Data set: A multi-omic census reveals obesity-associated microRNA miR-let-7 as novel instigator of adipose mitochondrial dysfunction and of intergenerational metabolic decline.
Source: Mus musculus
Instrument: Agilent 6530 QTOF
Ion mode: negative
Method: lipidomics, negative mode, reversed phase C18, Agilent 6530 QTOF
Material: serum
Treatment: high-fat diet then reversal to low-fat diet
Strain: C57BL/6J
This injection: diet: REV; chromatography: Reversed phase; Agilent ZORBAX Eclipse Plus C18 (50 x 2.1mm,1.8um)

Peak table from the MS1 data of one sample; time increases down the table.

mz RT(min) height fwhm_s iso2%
363.183 1.35 1.8e3 5 -
381.259 1.35 1.6e3 7 -
1259.698 1.35 1.1e3 6 -
640.380 1.36 2.2e3 9 -
820.355 1.36 2.2e3 10 -
902.357 1.36 1.7e3 11 -
610.365 1.36 1.6e3 9 -
311.171 1.36 1.2e3 3 -
367.231 1.37 2.6e3 10 -
303.001 1.37 1.8e3 18 -
417.241 1.37 1.3e3 9 -
760.344 1.37 1.2e3 8 -
1266.716 1.37 1.2e3 6 -
826.372 1.38 2.2e3 10 -
356.283 1.38 1.2e3 5 -
557.354 1.39 3.3e3 4 -
217.122 1.39 2.3e3 6 -
225.006 1.39 2.0e3 11 -
908.373 1.39 1.2e3 12 -
673.396 1.40 2.1e3 10 -
560.299 1.42 2.6e3 5 -
629.191 1.42 1.2e3 11 -
712.366 1.42 1.1e3 12 -
469.297 1.43 3.6e3 12 -
309.180 1.43 1.7e3 7 -
283.037 1.43 1.5e3 6 -
337.232 1.43 1.4e3 8 -
354.219 1.43 2.3e3 5 -
291.009 1.43 2.2e3 69 -
335.037 1.44 1.5e3 10 -
388.030 1.44 1.3e3 55 -
253.033 1.45 1.8e3 30 -
373.012 1.45 1.5e3 26 -
283.033 1.45 1.4e3 8 -
422.139 1.45 1.3e3 2 -
321.003 1.45 1.2e3 17 -
155.005 1.46 1.9e3 5 -
241.218 1.46 1.4e3 9 -
425.270 1.47 2.5e3 13 -
221.019 1.47 2.1e3 21 -
